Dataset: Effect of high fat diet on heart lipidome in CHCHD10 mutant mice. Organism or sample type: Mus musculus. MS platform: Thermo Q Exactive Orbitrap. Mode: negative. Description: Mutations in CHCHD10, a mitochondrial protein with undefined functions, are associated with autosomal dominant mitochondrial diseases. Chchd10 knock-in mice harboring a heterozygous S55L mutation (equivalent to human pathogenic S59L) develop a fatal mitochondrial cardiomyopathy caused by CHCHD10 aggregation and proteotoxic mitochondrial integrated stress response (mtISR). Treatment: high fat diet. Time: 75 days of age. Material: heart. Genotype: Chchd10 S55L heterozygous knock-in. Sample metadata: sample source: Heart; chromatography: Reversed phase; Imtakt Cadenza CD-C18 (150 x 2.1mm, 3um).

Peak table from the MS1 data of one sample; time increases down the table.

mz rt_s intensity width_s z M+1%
224.9092 6 4.2e5 7 - -
231.9320 6 3.0e5 7 - -
207.9189 6 1.9e5 7 - -
241.8994 6 1.2e5 7 - -
214.8804 6 1.2e5 16 - -
326.8305 6 7.5e4 7 - -
324.8467 6 4.5e4 7 - -
216.8771 6 3.6e4 13 - -
297.8277 6 3.6e4 9 - -
790.5416 6 3.4e4 7 - -
226.9094 6 3.3e4 7 - -
834.5314 10 7.1e4 7 1 61
390.8712 10 6.7e4 7 - -
349.8678 10 4.7e4 7 - -
232.7644 10 4.3e4 10 - -
234.7620 10 3.5e4 11 - -
305.0826 10 3.4e4 7 - -
304.9147 84 1.1e5 98 - -
242.9439 95 5.2e4 94 - -
310.9317 103 3.2e4 85 - -
709.0342 107 1.4e5 6 1 19
771.0049 107 7.0e4 5 - -
727.9829 107 4.2e4 5 - -
722.9859 107 3.4e4 6 - -
628.0572 108 4.1e5 7 1 21
703.0180 108 1.9e5 7 1 22
690.0284 108 1.1e5 6 1 24
587.0312 108 1.1e5 7 - -
580.0476 108 9.8e4 8 - -
718.9891 108 8.1e4 7 1 26
712.0107 108 7.2e4 6 - -
696.0455 108 7.0e4 8 1 33
297.1535 108 5.8e4 109 1 22
717.9815 108 5.1e4 6 - -
642.0182 108 4.8e4 5 - -
658.9870 108 4.1e4 6 - -
806.1337 108 4.1e4 9 - -
989.3223 109 6.9e4 5 - -
432.0178 109 6.8e4 5 - -
1035.3280 109 4.8e4 6 - -
507.0844 109 4.7e4 6 - -
248.9220 109 4.4e4 5 - -
555.0874 109 4.4e4 8 - -
562.0360 109 3.5e4 7 - -
536.0700 109 3.2e4 6 - -
533.1062 110 3.3e5 6 1 20
613.1408 110 3.1e5 6 1 22
430.9925 110 2.5e5 5 - -
231.9318 110 2.3e5 5 - -
311.1693 110 2.0e5 104 - -
662.1031 110 2.0e5 7 - -
574.0602 110 1.8e5 6 - -
325.1849 110 1.8e5 94 1 19
560.0822 110 1.8e5 6 1 13
542.0706 110 1.7e5 6 - -
728.1535 110 1.5e5 6 1 36
332.0313 110 1.5e5 8 - -
536.1150 110 1.4e5 5 - -
686.1437 110 1.2e5 6 - -
600.1123 110 1.1e5 5 - -
827.2700 110 9.8e4 7 - -
339.2004 110 9.7e4 41 1 29
325.0149 110 9.0e4 4 - -
556.0488 110 8.7e4 6 - -
560.1407 110 8.0e4 6 - -
448.9654 110 7.4e4 11 - -
629.1357 110 6.9e4 5 - -
354.0617 110 6.5e4 5 - -
588.0761 110 6.4e4 7 - -
683.0799 110 5.6e4 7 - -
535.0382 110 4.7e4 6 - -
1151.3745 110 4.6e4 6 - -
579.0280 110 3.8e4 6 - -
497.1681 110 3.5e4 4 - -
1367.9830 110 3.5e4 6 - -
1166.9916 110 3.2e4 6 - -
662.1590 110 3.2e4 6 - -
259.0226 111 3.7e5 16 - -
303.0329 111 3.3e5 5 - -
611.1454 111 3.2e5 8 - -
337.0781 111 3.0e5 5 - -
239.0346 111 2.8e5 5 - -
302.0555 111 2.0e5 6 - -
445.0536 111 1.7e5 7 - -
308.0990 111 1.7e5 5 - -
324.0944 111 1.4e5 5 - -
665.2155 111 1.3e5 6 - -
711.2213 111 1.1e5 7 - -
733.0396 111 1.1e5 5 - -
289.0334 111 1.1e5 12 - -
553.1283 111 1.0e5 5 - -
253.0502 111 1.0e5 5 - -
322.0451 111 1.0e5 7 - -
298.0701 111 8.9e4 11 - -
431.0345 111 8.8e4 4 - -
258.0385 111 7.0e4 5 - -
290.1725 111 7.0e4 6 - -
272.0546 111 6.6e4 7 - -
428.0269 111 6.3e4 6 - -
230.1511 111 6.1e4 6 - -
229.0120 112 3.6e5 18 - -
549.1681 112 3.5e5 6 1 21
225.0996 112 2.6e5 5 - -
330.0470 112 2.4e5 9 - -
325.1078 112 1.9e5 4 - -
254.0344 112 1.3e5 7 - -
383.1146 112 1.2e5 9 - -
503.1627 112 9.3e4 5 - -
274.1777 112 9.3e4 5 - -
357.9984 112 5.3e4 7 - -
243.0277 112 4.7e4 5 - -
220.0287 112 4.1e4 6 - -
436.0257 112 4.1e4 6 - -
437.0099 114 2.0e5 8 - -
498.0056 114 9.2e4 5 - -
384.0336 114 8.1e4 7 - -
482.0311 114 7.4e4 6 - -
452.9839 115 3.6e5 8 - -
430.0180 115 3.1e5 9 - -
442.9549 115 2.7e5 6 - -
264.9347 115 2.2e5 8 - -
280.9087 115 1.8e5 7 - -
468.9577 115 1.6e5 8 - -
348.8960 115 1.5e5 8 - -
458.9292 115 1.4e5 8 - -
258.0621 115 1.4e5 7 - -
332.9224 115 1.3e5 5 - -
292.0725 115 1.1e5 6 - -
341.1090 115 1.1e5 7 - -
426.9807 115 1.1e5 6 - -
412.0204 115 9.1e4 7 - -
644.0313 115 7.7e4 12 - -
400.0069 115 6.8e4 12 - -
296.9995 115 6.2e4 6 - -
206.1035 115 5.9e4 8 - -
370.0890 115 5.3e4 5 - -
214.0488 116 2.5e5 10 - -
286.0606 116 2.4e5 12 - -
313.1136 116 2.2e5 5 - -
419.9888 116 2.1e5 6 - -
404.0150 116 1.9e5 6 - -
203.0207 116 1.7e5 6 - -
387.1151 116 1.4e5 8 - -
270.8800 116 1.4e5 5 - -
404.9992 116 1.4e5 9 - -
401.9918 116 1.3e5 5 - -
364.8701 116 1.1e5 8 - -
444.9519 116 1.1e5 7 - -
433.9604 116 1.1e5 6 - -
284.0417 116 9.3e4 7 - -
296.8826 116 8.0e4 5 - -
417.9656 116 7.3e4 7 - -
633.1285 116 7.0e4 9 - -
373.9721 116 6.8e4 10 - -
335.9513 116 5.8e4 6 - -
449.9345 116 5.2e4 6 - -
325.1256 117 4.1e5 6 - -
377.0860 117 4.1e5 8 1 10
399.0999 117 3.9e5 12 1 17
251.0322 117 3.8e5 5 - -
229.0233 117 2.9e5 8 - -
283.1139 117 2.9e5 7 - -
352.1220 117 2.4e5 5 - -
222.0984 117 2.2e5 7 - -
323.0888 117 2.1e5 6 - -
434.9530 117 2.1e5 3 - -
491.0294 117 2.0e5 6 - -
272.0890 117 2.0e5 16 - -
343.9440 117 2.0e5 7 - -
349.8891 117 1.9e5 6 - -
281.0218 117 1.9e5 6 - -
531.9930 117 1.8e5 8 - -
404.9308 117 1.8e5 6 - -
522.8891 117 1.7e5 5 - -
417.8766 117 1.7e5 5 - -
388.9571 117 1.6e5 5 - -
218.9946 117 1.6e5 7 - -
241.9607 117 1.6e5 6 - -
427.9051 117 1.6e5 6 - -
507.0035 117 1.5e5 7 - -
333.9152 117 1.5e5 5 - -
266.0374 117 1.5e5 7 - -
420.9738 117 1.3e5 7 - -
443.8797 117 1.3e5 7 - -
496.8863 117 1.3e5 5 - -
257.9347 117 1.3e5 5 - -
518.9146 117 1.2e5 5 - -
433.8502 117 1.2e5 6 - -
512.8595 117 1.1e5 5 - -
269.0549 117 1.1e5 6 - -
282.0113 117 1.0e5 6 - -
351.8866 117 1.0e5 5 - -
352.9889 117 9.7e4 5 - -
236.0155 117 8.9e4 8 - -
205.9920 117 8.4e4 6 - -
256.0500 117 8.3e4 7 - -
511.8667 117 7.9e4 5 - -
256.0597 117 7.3e4 6 - -
444.8724 117 7.3e4 5 - -
551.9310 117 7.3e4 7 - -
516.0192 117 7.1e4 7 - -
365.9911 117 7.0e4 6 - -
490.9407 117 5.8e4 7 - -
398.9859 117 5.8e4 9 - -
381.9468 117 5.7e4 8 - -
352.0532 117 5.2e4 7 - -
288.0664 117 4.9e4 13 - -
344.9367 118 3.6e5 6 - -
509.0269 118 3.5e5 8 1 17
491.9340 118 3.4e5 5 - -
509.9047 118 3.4e5 5 - -
469.0474 118 3.3e5 8 - -
346.9727 118 3.3e5 7 - -
440.0284 118 3.2e5 6 - -
523.8815 118 3.1e5 6 - -
354.9656 118 3.0e5 6 - -
359.9180 118 2.7e5 7 - -
315.0249 118 2.6e5 7 - -
360.9111 118 2.6e5 6 - -
513.9620 118 2.5e5 5 - -
284.0990 118 2.5e5 5 - -
350.9917 118 2.4e5 5 - -
438.9271 118 2.4e5 6 - -
299.0879 118 2.4e5 8 - -
493.9684 118 2.4e5 6 - -
453.0736 118 2.3e5 8 - -
381.1103 118 2.2e5 7 - -
279.0273 118 2.1e5 7 - -
346.9338 118 2.1e5 5 - -
251.9895 118 2.1e5 8 - -
361.0206 118 2.1e5 6 - -
435.9708 118 2.0e5 5 - -
493.0530 118 1.9e5 8 - -
444.9819 118 1.9e5 6 - -
314.0878 118 1.9e5 7 - -
525.8787 118 1.9e5 5 - -
493.9310 118 1.9e5 5 - -
362.9079 118 1.9e5 3 - -
420.8667 118 1.8e5 5 - -
635.0248 118 1.8e5 7 - -
203.9948 118 1.8e5 7 - -
428.8985 118 1.7e5 6 - -
581.8405 118 1.7e5 3 - -
260.0722 118 1.7e5 6 - -
418.8695 118 1.7e5 5 - -
581.0188 118 1.6e5 3 - -
543.0158 118 1.6e5 5 - -
328.9629 118 1.6e5 6 - -
422.9535 118 1.6e5 7 - -
366.9653 118 1.6e5 7 - -
603.0026 118 1.6e5 7 - -
422.9120 118 1.5e5 5 - -
338.9916 118 1.5e5 7 - -
267.0062 118 1.5e5 8 - -
451.9464 118 1.5e5 5 - -
560.9864 118 1.4e5 5 - -
670.8806 118 1.4e5 3 - -
224.9591 118 1.4e5 6 - -
565.8663 118 1.4e5 5 - -
657.0080 118 1.4e5 5 - -
412.9247 118 1.4e5 5 - -
460.9561 118 1.4e5 5 - -
337.0533 118 1.4e5 7 - -
365.9729 118 1.3e5 7 - -
506.9145 118 1.3e5 7 - -
672.9811 118 1.3e5 6 - -
759.9165 118 1.3e5 6 - -
429.0082 118 1.3e5 6 - -
476.0064 118 1.3e5 6 - -
424.0561 118 1.3e5 5 - -
529.9359 118 1.3e5 3 - -
497.9885 118 1.3e5 5 - -
318.0032 118 1.3e5 5 - -
501.9636 118 1.2e5 6 - -
477.9944 118 1.2e5 6 - -
285.1129 118 1.2e5 7 - -
455.1023 118 1.2e5 5 - -
547.9669 118 1.2e5 7 - -
528.9431 118 1.1e5 6 - -
375.8917 118 1.1e5 8 - -
434.8434 118 1.1e5 5 - -
402.8953 118 1.1e5 5 - -
311.0139 118 1.1e5 5 - -
278.0429 118 1.1e5 6 - -
316.9824 118 1.1e5 6 - -
333.9774 118 1.1e5 7 - -
488.0029 118 1.0e5 5 - -
553.9327 118 1.0e5 5 - -
349.9986 118 1.0e5 8 - -
296.0212 118 1.0e5 6 - -
654.9046 118 1.0e5 3 - -
330.0703 118 9.9e4 5 - -
430.8957 118 9.8e4 5 - -
353.0274 118 9.7e4 9 - -
433.0875 118 9.6e4 8 - -
450.9273 118 9.6e4 5 - -
376.0202 118 9.6e4 7 - -
219.9786 118 9.5e4 6 - -
317.8991 118 9.5e4 5 - -
508.0174 118 9.5e4 3 - -
365.8628 118 9.2e4 7 - -
376.0085 118 8.8e4 6 - -
512.9693 118 8.2e4 6 - -
514.8575 118 8.1e4 6 - -
575.8954 118 7.8e4 5 - -
250.0209 118 7.8e4 6 - -
332.9563 118 7.2e4 9 - -
315.0814 118 7.0e4 6 - -
294.0172 118 6.9e4 7 - -
259.9403 119 4.0e5 8 - -
414.0704 119 4.0e5 6 - -
574.9637 119 3.9e5 6 - -
537.0076 119 3.9e5 6 - -
225.0618 119 3.9e5 10 - -
351.0351 119 3.9e5 8 - -
466.1239 119 3.5e5 9 1 26
412.1589 119 3.3e5 7 - -
282.0846 119 3.2e5 8 - -
243.9663 119 3.1e5 7 - -
612.9204 119 3.1e5 6 - -
499.0517 119 2.8e5 5 - -
295.0009 119 2.5e5 7 - -
371.1323 119 2.4e5 7 - -
341.0062 119 2.3e5 7 - -
456.0023 119 2.3e5 6 - -
325.0323 119 2.3e5 7 - -
517.9376 119 2.1e5 6 - -
452.1385 119 1.9e5 5 - -
251.0181 119 1.9e5 6 - -
406.9380 119 1.9e5 6 - -
268.0706 119 1.7e5 7 - -
523.9915 119 1.7e5 5 - -
521.0340 119 1.7e5 5 - -
267.9634 119 1.6e5 9 - -
376.9945 119 1.5e5 6 - -
454.9014 119 1.5e5 6 - -
214.0334 119 1.5e5 9 - -
543.0625 119 1.4e5 6 - -
455.0298 119 1.4e5 5 - -
569.9080 119 1.4e5 8 - -
505.1070 119 1.3e5 5 - -
436.0985 119 1.3e5 6 - -
498.0326 119 1.3e5 6 - -
630.1217 119 1.3e5 3 - -
411.9927 119 1.2e5 7 - -
370.9403 119 1.2e5 6 - -
614.9171 119 1.1e5 6 - -
345.0466 119 1.1e5 5 - -
315.0717 119 1.0e5 7 - -
577.0411 119 1.0e5 5 - -
721.9599 119 9.6e4 3 - -
419.0224 119 9.4e4 5 - -
480.8700 119 9.3e4 6 - -
299.0974 119 9.0e4 8 - -
533.9114 119 8.9e4 5 - -
414.9601 119 8.5e4 7 - -
343.0037 119 8.4e4 5 - -
354.0270 119 8.2e4 7 - -
684.0049 119 7.6e4 7 - -
514.0056 119 7.5e4 5 - -
230.0073 119 7.3e4 7 - -
362.1208 121 3.8e5 6 - -
389.1317 121 2.2e5 7 - -
576.9606 121 1.7e5 5 - -
308.0989 121 1.2e5 8 - -
619.0512 121 1.2e5 7 - -
398.1432 121 1.1e5 5 - -
310.1260 121 1.0e5 7 - -
365.0506 121 9.6e4 5 - -
593.0146 121 9.1e4 3 - -
585.8818 121 7.5e4 7 - -
413.1428 121 7.2e4 3 - -
395.1321 122 1.5e5 5 - -
372.1051 122 1.3e5 6 - -
329.0859 122 1.2e5 13 - -
265.9952 122 9.7e4 8 - -
310.0784 122 8.4e4 5 - -
462.1922 122 8.0e4 8 - -
288.0839 122 7.0e4 13 - -
208.9859 123 3.7e5 15 1 11
265.0196 123 1.6e5 7 - -
248.0400 123 1.3e5 4 - -
319.0783 123 1.2e5 5 - -
228.0644 123 9.7e4 16 - -
355.0761 123 8.8e4 6 - -
302.0523 123 8.2e4 5 - -
332.0310 123 6.4e4 9 - -
292.0676 123 6.0e4 6 - -
452.0828 123 5.8e4 6 - -
379.1004 123 4.1e4 6 - -
219.0148 124 2.4e5 19 - -
249.0617 124 9.9e4 6 - -
237.0618 124 8.0e4 6 - -
248.9247 124 5.9e4 5 - -
295.0658 124 5.4e4 7 - -
361.0894 124 4.7e4 6 - -
347.0182 124 4.3e4 12 - -
335.0995 124 4.0e4 5 - -
367.1049 124 3.9e4 4 - -
250.9227 124 3.8e4 5 - -
